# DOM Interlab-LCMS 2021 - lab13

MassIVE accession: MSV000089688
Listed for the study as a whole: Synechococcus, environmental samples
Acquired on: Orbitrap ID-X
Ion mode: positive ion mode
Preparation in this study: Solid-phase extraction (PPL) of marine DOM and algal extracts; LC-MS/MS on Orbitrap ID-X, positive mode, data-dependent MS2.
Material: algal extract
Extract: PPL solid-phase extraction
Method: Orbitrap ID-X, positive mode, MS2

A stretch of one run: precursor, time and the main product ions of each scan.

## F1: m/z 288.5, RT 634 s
strong (>30%): 225.3 288.6
medium (5-30%): 109.1 161.3 189.3 207.3 239.4
weak (<5%): 133.2 171.3 179.3

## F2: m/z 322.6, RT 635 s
strong (>30%): 196.4 197.4 273.5
medium (5-30%): 81.2 86.2 95.2 119.2 245.4 274.5 291.5

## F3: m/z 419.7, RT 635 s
strong (>30%): 137.2 387.6 419.7
medium (5-30%): 71.2 149.2 173.5 388.6 419.6 419.7 419.7

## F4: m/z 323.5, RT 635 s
strong (>30%): 323.6
medium (5-30%): 86.2 196.4 197.4 273.5
weak (<5%): 81.2 87.2 95.2 119.2 323.6

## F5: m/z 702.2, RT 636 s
strong (>30%): 137.2 702.2
medium (5-30%): 152.2 173.5 313.6 387.6 405.7 415.7 441.8 702.1

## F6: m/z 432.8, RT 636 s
strong (>30%): 136.2 432.8
medium (5-30%): 136.2 137.2 150.3 173.5 432.7
weak (<5%): 71.2 123.2 141.3

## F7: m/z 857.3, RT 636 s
strong (>30%): 173.5 245.4 327.6 497.8 498.8 532.9 533.9 695.1 696.1 857.4

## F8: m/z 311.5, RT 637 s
strong (>30%): 209.3 237.3
medium (5-30%): 95.2 158.2 161.3 255.4 270.4 275.5 311.5 311.6

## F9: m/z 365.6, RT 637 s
strong (>30%): 173.5 225.5 273.5 365.6 365.7
medium (5-30%): 95.2 245.4 324.6 347.6 365.6

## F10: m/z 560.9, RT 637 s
strong (>30%): 217.4 235.4 365.6
medium (5-30%): 173.5 218.4 309.5 327.6 347.6 366.6 527.8

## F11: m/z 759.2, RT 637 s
strong (>30%): 259.4 313.6 497.9
medium (5-30%): 125.2 173.5 189.3 203.3 227.4 314.6 498.9

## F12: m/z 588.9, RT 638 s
strong (>30%): 327.6 553.8
medium (5-30%): 113.2 173.5 217.4 235.4 271.5 328.6 554.8
weak (<5%): 85.2

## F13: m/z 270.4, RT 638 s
strong (>30%): 158.2 214.3 270.4
medium (5-30%): 270.6

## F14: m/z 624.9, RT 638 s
strong (>30%): 217.4 235.4 327.6 363.6 589.8
medium (5-30%): 173.5 309.5 345.6 364.6 590.8

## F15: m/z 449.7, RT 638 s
strong (>30%): 153.2
medium (5-30%): 141.3 183.3 431.7 449.7
weak (<5%): 121.2 251.5

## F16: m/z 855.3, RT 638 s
strong (>30%): 173.5 204.3 227.4 245.4 327.6 497.8 498.8 532.9 533.9 696.1

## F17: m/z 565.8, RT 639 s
strong (>30%): 529.8 530.8
medium (5-30%): 173.5 173.6 531.8

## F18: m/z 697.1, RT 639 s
strong (>30%): 697.1
medium (5-30%): 173.5 428.6 509.8 510.8
weak (<5%): 173.5 210.3 322.6 481.8 697.0

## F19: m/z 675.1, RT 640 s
strong (>30%): 170.3 244.4 325.6 494.8 495.8 512.9
medium (5-30%): 155.3 227.4 251.4 513.9

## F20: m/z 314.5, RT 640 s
strong (>30%): 184.3 216.4 282.5
medium (5-30%): 95.2 130.3 149.2 166.3 173.5 264.5 314.6

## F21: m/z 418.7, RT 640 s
strong (>30%): 137.2 201.3
medium (5-30%): 111.2 129.2 147.2 183.3 229.4 383.6 401.6 418.7

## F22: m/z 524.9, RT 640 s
strong (>30%): 327.6
medium (5-30%): 127.2 217.4 271.5 328.6
weak (<5%): 235.4

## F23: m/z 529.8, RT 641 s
strong (>30%): 262.4 529.8
weak (<5%): 123.2 173.5 176.3 218.3 220.3 234.4 367.6 466.7

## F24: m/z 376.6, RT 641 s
strong (>30%): 376.6
medium (5-30%): 292.5 293.5 302.5 376.7
weak (<5%): 171.3 173.5 209.3 275.4 376.6

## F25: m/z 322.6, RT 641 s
strong (>30%): 322.6
medium (5-30%): 72.2 86.2 210.4
weak (<5%): 81.2 173.5 196.4 211.4 304.5 322.5

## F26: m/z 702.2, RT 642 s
strong (>30%): 137.2 702.2
medium (5-30%): 152.2 173.5 387.6 405.7 415.7 433.7 434.7
weak (<5%): 402.6

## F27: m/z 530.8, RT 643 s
strong (>30%): 262.4 351.6 530.8
medium (5-30%): 173.5 176.3 217.3 218.3 220.3 263.4 277.5

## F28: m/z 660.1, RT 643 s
strong (>30%): 497.9 660.1
medium (5-30%): 173.5 173.5 196.4 311.6 498.9
weak (<5%): 81.2 243.4 660.0

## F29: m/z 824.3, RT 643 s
strong (>30%): 824.3
medium (5-30%): 173.5 173.5 313.6 325.6 465.8 499.9 500.9 662.1 663.1

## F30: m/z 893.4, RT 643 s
strong (>30%): 173.5 227.4 245.4 363.6 364.6 533.9 534.9
medium (5-30%): 173.5 515.8 516.8

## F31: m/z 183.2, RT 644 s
strong (>30%): 101.1 114.1 119.1 142.1
medium (5-30%): 57.0 60.0 73.0 132.1 142.1 155.1

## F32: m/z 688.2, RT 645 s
strong (>30%): 137.2 688.2
medium (5-30%): 173.5 173.6 196.4 387.6 388.6 405.7 419.7 420.7

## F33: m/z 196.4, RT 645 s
strong (>30%): 73.0 114.1 196.4
medium (5-30%): 55.1 81.2 91.0 95.2 132.1 155.1
weak (<5%): 69.1

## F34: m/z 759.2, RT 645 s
strong (>30%): 259.4 313.6 497.9
medium (5-30%): 125.2 189.3 203.3 227.4 314.6 498.9 539.8

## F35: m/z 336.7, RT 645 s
strong (>30%): 196.4 336.7
medium (5-30%): 86.2 95.2 197.4 210.4 210.4
weak (<5%): 81.2

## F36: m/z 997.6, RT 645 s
strong (>30%): 173.5 174.3 673.2 997.6
medium (5-30%): 156.3 313.6 656.1 674.2 835.4 836.4

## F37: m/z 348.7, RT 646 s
strong (>30%): 70.1 348.7
weak (<5%): 306.6 331.6 348.6

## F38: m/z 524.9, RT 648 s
strong (>30%): 327.6 328.6
medium (5-30%): 81.2 95.2 109.2 141.3 207.4 217.4 235.4 508.8

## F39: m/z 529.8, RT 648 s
strong (>30%): 262.4 529.8
medium (5-30%): 176.3 218.3 220.3

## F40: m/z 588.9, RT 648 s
strong (>30%): 327.6 553.8
medium (5-30%): 127.2 217.4 235.4 271.5 328.6 391.6 554.8

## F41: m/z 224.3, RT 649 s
strong (>30%): 93.2 114.1 142.1 165.2 224.4
medium (5-30%): 121.2 132.1 155.1 160.1 183.2

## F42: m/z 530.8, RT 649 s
strong (>30%): 262.4 530.8
medium (5-30%): 173.5 218.3 220.3 263.4 351.6

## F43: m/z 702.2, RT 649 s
strong (>30%): 137.2 702.2
medium (5-30%): 173.5 387.6 405.7 433.7
weak (<5%): 137.2 415.7 434.7 702.1

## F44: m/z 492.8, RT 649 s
strong (>30%): 284.6 302.6 492.8
medium (5-30%): 266.5 303.6 326.6 344.7 367.7 456.8 474.8

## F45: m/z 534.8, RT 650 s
strong (>30%): 155.2 173.5
medium (5-30%): 130.1 156.2 173.5 241.3 245.5 259.4 263.5 345.5

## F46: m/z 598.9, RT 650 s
strong (>30%): 245.5 263.5 337.6
medium (5-30%): 81.2 95.2 173.5 173.5 246.5 264.5 355.6

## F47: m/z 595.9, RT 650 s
strong (>30%): 277.5 351.6
medium (5-30%): 99.2 161.3 179.3 278.5 352.6 399.6 577.8 578.8

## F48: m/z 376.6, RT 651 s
strong (>30%): 69.1 376.7
medium (5-30%): 155.2 173.5
weak (<5%): 70.1

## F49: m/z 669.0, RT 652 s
strong (>30%): 217.4 235.4 327.6
medium (5-30%): 85.1 127.2 163.2 173.5 218.4 236.4 309.5

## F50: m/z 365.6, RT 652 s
strong (>30%): 365.6
medium (5-30%): 173.5 365.6 365.6 365.7
weak (<5%): 86.1 109.2 117.2 155.3 365.7

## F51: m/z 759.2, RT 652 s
strong (>30%): 259.4 313.6 314.6 497.9 498.9
medium (5-30%): 189.3 203.3 227.4 260.4 499.9

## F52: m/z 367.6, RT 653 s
strong (>30%): 367.6
medium (5-30%): 173.5 327.4 367.7 367.8
weak (<5%): 101.2 349.7 351.1 367.6 367.6

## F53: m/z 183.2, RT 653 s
strong (>30%): 114.1 119.1 142.1 173.5
medium (5-30%): 57.0 60.0 73.0 132.1 155.1 183.4

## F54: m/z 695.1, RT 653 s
strong (>30%): 173.5 227.4 245.4 309.5 479.8
medium (5-30%): 171.3 189.3 235.4 261.5 480.8

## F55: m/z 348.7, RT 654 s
strong (>30%): 348.7
medium (5-30%): 70.1 189.3 203.3
weak (<5%): 83.2 97.2 125.2 157.2 173.5 331.6

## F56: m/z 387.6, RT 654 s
strong (>30%): 113.2 209.3 227.4 339.5
medium (5-30%): 163.3 203.3 331.5 357.5 371.6 387.6

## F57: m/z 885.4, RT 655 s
strong (>30%): 173.5
medium (5-30%): 157.6 173.5 187.7 295.1 313.6 397.0 554.5 812.5 881.9

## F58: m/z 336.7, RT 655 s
strong (>30%): 72.2 336.7
medium (5-30%): 210.4
weak (<5%): 112.2 173.5 210.4 305.5

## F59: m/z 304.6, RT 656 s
strong (>30%): 91.1 304.6
medium (5-30%): 58.1 212.4 273.5
weak (<5%): 113.2 119.2 131.2 161.3 245.4

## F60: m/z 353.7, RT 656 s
strong (>30%): 75.1 353.5 353.7
medium (5-30%): 95.2 173.5
weak (<5%): 81.2 85.1 109.2 196.4 253.5
